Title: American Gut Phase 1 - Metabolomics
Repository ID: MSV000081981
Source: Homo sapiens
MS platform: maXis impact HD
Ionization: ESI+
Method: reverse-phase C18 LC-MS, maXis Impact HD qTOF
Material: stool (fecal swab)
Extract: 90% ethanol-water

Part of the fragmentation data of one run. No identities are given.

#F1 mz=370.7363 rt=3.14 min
89.0588 100; 133.0851 89; 177.1117 60; 166.0898 17; 221.1375 16
102.0674 15; 155.0991 15; 199.1254 13; 124.0797 13; 362.2231 12

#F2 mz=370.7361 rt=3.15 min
89.0593 100; 133.0857 80; 177.1113 52; 155.0994 18; 221.1378 14
362.2223 11; 124.0805 11; 199.1245 11; 80.0532 9; 146.0945 9

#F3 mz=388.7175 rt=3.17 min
103.0386 100; 133.0870 42; 188.1060 36; 89.0582 26; 181.0623 26
177.1167 25; 166.0918 19; 195.0937 18; 168.0559 17; 218.1049 17

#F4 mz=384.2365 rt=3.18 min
89.0589 100; 133.0852 94; 177.1118 47; 155.0989 33; 102.0670 23
124.0802 18; 199.1246 17; 221.1385 12; 80.0534 10; 146.0927 9

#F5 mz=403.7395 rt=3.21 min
133.0846 100; 89.0589 77; 395.2277 39; 177.1105 38; 166.0888 35
210.1167 33; 188.1028 31; 232.1303 24; 384.2336 18; 144.0774 17

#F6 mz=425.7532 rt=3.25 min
89.0581 100; 133.0857 98; 417.2406 70; 188.1027 58; 210.1149 49
177.1133 45; 232.1297 42; 166.0884 37; 144.0765 28; 417.7408 23

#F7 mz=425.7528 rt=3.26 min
89.0587 100; 133.0844 69; 417.2408 57; 166.0897 52; 188.1030 41
177.1108 37; 210.1157 32; 144.0769 24; 232.1283 22; 417.7448 19

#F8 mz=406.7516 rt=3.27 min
133.0852 100; 89.0590 84; 155.0998 34; 177.1109 31; 102.0673 15
124.0800 14; 199.1234 11; 221.1371 11; 80.0548 9; 134.0878 7

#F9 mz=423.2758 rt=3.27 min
133.0858 100; 89.0595 95; 103.0375 53; 177.1116 43; 188.1051 24
421.2214 20; 406.2515 19; 155.0993 17; 417.2401 15; 221.1376 15

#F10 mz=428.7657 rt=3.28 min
133.0855 100; 89.0591 93; 177.1120 68; 155.0992 29; 102.0669 18
221.1370 14; 199.1250 13; 124.0792 12; 134.0884 8; 80.0530 7

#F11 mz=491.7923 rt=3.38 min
133.0851 100; 89.0592 93; 483.2788 84; 177.1120 61; 483.7817 41
210.1162 37; 232.1300 30; 144.0767 29; 166.0902 29; 188.1021 26

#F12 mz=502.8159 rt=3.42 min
89.0588 100; 133.0845 84; 177.1115 53; 221.1387 44; 501.2617 35
166.0898 28; 199.1245 19; 144.0771 19; 188.1021 18; 243.1514 11

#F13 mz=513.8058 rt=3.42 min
89.0585 100; 133.0862 80; 505.2939 57; 177.1116 54; 505.7941 54
254.1417 33; 210.1169 30; 188.1044 24; 144.0763 24; 166.0896 15

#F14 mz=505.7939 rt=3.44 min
89.0585 100; 133.0846 61; 177.1119 44; 221.1368 24; 210.1178 21
188.1060 20; 254.1413 16; 144.0779 11; 243.1497 11; 90.0619 11

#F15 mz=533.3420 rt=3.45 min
133.0854 100; 89.0595 73; 527.3082 55; 177.1117 51; 525.3295 44
524.8282 37; 527.8099 27; 188.1035 23; 144.0780 23; 166.0897 18

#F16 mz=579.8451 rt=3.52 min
579.8453 100; 133.0856 74; 89.0588 59; 571.3327 58; 177.1108 43
571.8326 41; 569.3551 32; 577.3706 30; 568.8541 30; 221.1378 24

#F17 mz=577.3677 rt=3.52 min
133.0848 100; 89.0596 58; 177.1115 42; 571.3359 37; 577.3695 33
568.8539 30; 569.3535 29; 144.0767 26; 166.0902 22; 221.1392 15

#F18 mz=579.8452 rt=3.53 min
579.8446 100; 133.0847 79; 571.3337 78; 89.0594 54; 177.1124 42
571.8364 36; 568.8516 27; 577.3684 25; 210.1137 20; 221.1378 20

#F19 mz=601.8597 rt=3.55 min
601.8577 100; 89.0590 93; 133.0857 63; 177.1106 57; 593.3462 47
590.8635 35; 593.8466 34; 221.1374 28; 599.3755 26; 591.3624 23

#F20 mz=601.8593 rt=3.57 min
601.8595 100; 593.3466 57; 89.0594 48; 177.1115 47; 133.0857 41
593.8489 33; 590.8701 31; 599.8854 20; 599.3907 19; 591.3731 18

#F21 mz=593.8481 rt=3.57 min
133.0847 100; 89.0589 99; 177.1119 49; 221.1367 27; 210.1152 17
124.0790 14; 166.0906 12; 590.8661 12; 232.1299 12; 87.0420 10

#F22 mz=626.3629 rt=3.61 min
623.0325 100; 133.0851 52; 89.0592 37; 624.0289 28; 623.8709 20
177.1121 17; 221.1378 13; 624.3751 12; 199.1252 10; 615.3619 9

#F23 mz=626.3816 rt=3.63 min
623.0317 100; 133.0850 26; 624.0339 23; 177.1120 20; 89.0583 19
221.1394 9; 243.1517 9; 87.0432 6; 622.0237 6; 541.0103 5

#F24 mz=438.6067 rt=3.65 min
89.0592 100; 133.0857 89; 177.1122 56; 155.0973 37; 102.0678 35
124.0824 24; 146.0907 21; 188.1056 20; 221.1413 19; 80.0547 18

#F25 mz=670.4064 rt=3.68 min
133.0855 100; 177.1127 82; 89.0597 82; 668.3961 42; 221.1362 31
667.8950 30; 124.0823 19; 199.1231 15; 243.1527 14; 134.0893 13

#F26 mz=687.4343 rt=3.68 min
687.4353 100; 133.0855 98; 89.0589 88; 177.1122 55; 678.9313 36
679.4227 13; 681.9269 12; 682.4081 12; 309.1911 11; 90.0614 11

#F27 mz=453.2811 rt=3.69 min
133.0850 100; 89.0600 71; 215.1275 37; 102.0668 30; 177.1116 25
124.0802 22; 144.0709 15; 216.1314 13; 134.0869 13; 87.0422 13

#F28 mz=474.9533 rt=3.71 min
133.0854 100; 89.0585 97; 177.1108 41; 221.1386 37; 80.0545 25
155.0979 21; 124.0803 21; 188.1014 20; 102.0682 20; 144.0790 18

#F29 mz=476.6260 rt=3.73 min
133.0851 100; 177.1112 83; 89.0588 82; 155.0975 55; 102.0664 37
124.0789 29; 199.1255 24; 146.0919 21; 221.1377 19; 80.0535 16

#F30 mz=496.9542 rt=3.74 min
133.0856 100; 89.0585 91; 177.1105 70; 166.0926 45; 188.1042 42
146.0923 39; 144.0767 38; 221.1382 27; 232.1317 27; 199.1242 25

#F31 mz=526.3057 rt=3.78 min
133.0849 100; 89.0591 82; 144.0783 39; 221.1374 33; 177.1108 30
166.0900 29; 199.1259 28; 232.1267 24; 210.1173 18; 188.0998 17

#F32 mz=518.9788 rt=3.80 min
133.0855 100; 89.0584 94; 177.1123 60; 462.2654 42; 102.0677 32
124.0808 27; 155.1009 23; 168.1055 19; 463.2723 19; 221.1386 19

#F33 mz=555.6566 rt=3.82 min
215.1277 100; 133.0850 91; 89.0595 84; 177.1116 43; 166.0903 37
541.3230 34; 188.1049 31; 254.1443 29; 232.1286 23; 144.0767 22

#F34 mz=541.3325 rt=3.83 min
89.0582 100; 133.0850 80; 177.1106 61; 215.1267 58; 221.1381 39
124.0804 38; 188.1038 34; 168.1097 22; 102.0665 20; 216.1318 20

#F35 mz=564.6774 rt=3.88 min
133.0851 100; 89.0582 68; 177.1125 66; 221.1367 33; 199.1225 27
124.0805 24; 155.0988 23; 146.0928 18; 80.0546 16; 168.1101 16

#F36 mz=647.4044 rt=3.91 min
215.1274 100; 259.1537 28; 133.0868 26; 647.3978 21; 303.1784 17
629.3824 12; 644.0175 10; 216.1308 10; 89.0600 10; 430.2952 9

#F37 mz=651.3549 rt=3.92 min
651.3573 100; 575.3216 5; 199.0892 5; 146.0941 5; 169.1004 4
177.1147 4; 216.1322 4; 295.1181 4; 295.6991 4; 614.3318 3

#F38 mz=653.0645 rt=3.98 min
133.0857 100; 89.0590 48; 177.1107 42; 124.0778 33; 265.1632 32
221.1351 29; 146.0945 18; 173.0779 16; 144.0768 15; 199.1273 15

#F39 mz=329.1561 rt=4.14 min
329.1599 100; 327.2229 12; 310.1547 9; 163.0321 8; 264.8551 8
241.0920 7; 81.0693 7; 283.1528 7; 216.1611 7; 192.9749 7

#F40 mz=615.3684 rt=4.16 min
385.3111 100; 403.3186 78; 386.3142 51; 561.3464 36; 129.0882 34
367.3024 27; 89.0582 26; 215.1805 23; 543.3283 22; 579.3593 21

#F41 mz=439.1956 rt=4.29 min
439.1975 100; 379.1771 34; 377.1642 27; 319.1576 21; 133.0991 14
437.2249 14; 135.1152 13; 177.1252 13; 244.0574 10; 437.1769 10

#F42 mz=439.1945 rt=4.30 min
439.1992 100; 319.1512 42; 379.1776 27; 199.1291 19; 257.0310 16
380.1812 12; 437.0706 12; 121.0710 11; 301.0949 11; 140.0760 11

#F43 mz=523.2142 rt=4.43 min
523.2181 100; 520.3207 17; 463.2000 14; 117.0689 11; 477.4898 11
521.3344 10; 177.0885 9; 425.3429 9; 192.8304 9; 133.0824 8

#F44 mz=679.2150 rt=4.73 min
582.2487 100; 583.2566 30; 523.2333 21; 284.1135 19; 89.0619 16
677.3852 13; 538.2623 13; 584.2618 13; 620.2178 11; 123.0790 11

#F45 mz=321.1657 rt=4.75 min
321.1642 100; 319.2276 19; 161.1344 16; 91.0568 15; 162.1331 11
153.9851 11; 293.6863 9; 215.0916 9; 237.0941 9; 135.1152 8

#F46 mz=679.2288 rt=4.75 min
582.2473 100; 583.2531 36; 523.2404 11; 155.1029 6; 284.1130 6
344.1776 6; 286.1277 6; 357.1797 5; 111.0859 5; 144.0787 5

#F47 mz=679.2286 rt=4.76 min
582.2490 100; 583.2478 49; 538.2615 12; 87.0441 10; 539.2695 9
330.1574 9; 584.2458 9; 479.2374 8; 677.4012 7; 450.2077 7

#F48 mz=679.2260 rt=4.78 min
582.2512 100; 583.2515 32; 523.2301 10; 450.1998 9; 538.2557 8
251.1187 8; 347.1564 7; 435.1857 7; 87.0436 6; 493.1815 6

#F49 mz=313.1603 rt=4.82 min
313.1604 100; 177.0956 11; 237.1134 10; 311.1829 7; 163.0171 7
225.0605 7; 255.1252 6; 147.0084 6; 210.1216 5; 311.2172 5

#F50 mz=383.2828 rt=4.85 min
171.1370 100; 172.1402 13; 365.2511 12; 366.2475 3

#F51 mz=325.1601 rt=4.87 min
325.1643 100; 174.9941 15; 266.1589 15; 323.1850 14; 238.1668 13
265.1393 13; 278.1534 12; 323.1522 12; 93.0698 11; 81.0698 10

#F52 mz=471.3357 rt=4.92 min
171.1376 100; 453.3042 15; 172.1420 13; 454.3098 4; 471.3351 3
133.0841 3

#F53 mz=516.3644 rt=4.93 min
171.1376 100; 514.3584 21; 497.3307 18; 172.1414 11; 89.0590 6
498.3311 4; 133.0862 3

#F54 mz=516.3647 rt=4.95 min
171.1374 100; 514.3571 23; 497.3314 17; 172.1408 12; 133.0842 5
498.3369 5; 89.0595 4

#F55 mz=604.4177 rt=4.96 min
171.1379 100; 602.4114 45; 585.3854 13; 172.1416 9; 133.0858 7
89.0584 6; 586.3896 5; 177.1123 4; 604.4150 3

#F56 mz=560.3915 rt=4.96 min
171.1376 100; 558.3847 36; 541.3581 21; 172.1405 10; 89.0590 7
542.3597 5; 133.0845 4

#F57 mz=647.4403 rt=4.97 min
171.1375 100; 647.4412 31; 629.4105 16; 172.1407 8; 630.4126 7
89.0588 5; 133.0862 4

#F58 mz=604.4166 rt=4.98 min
171.1376 100; 602.4104 52; 585.3865 13; 172.1405 11; 133.0854 6
586.3838 4; 89.0594 4

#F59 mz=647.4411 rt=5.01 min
171.1377 100; 647.4401 21; 629.4095 13; 172.1420 9; 133.0856 8
630.4202 7; 89.0593 7

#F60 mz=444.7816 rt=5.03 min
171.1385 100; 89.0567 10; 166.0904 10; 341.1964 8; 172.1414 7
226.1086 7; 177.1117 7; 263.2316 7; 247.1598 6; 263.1213 6
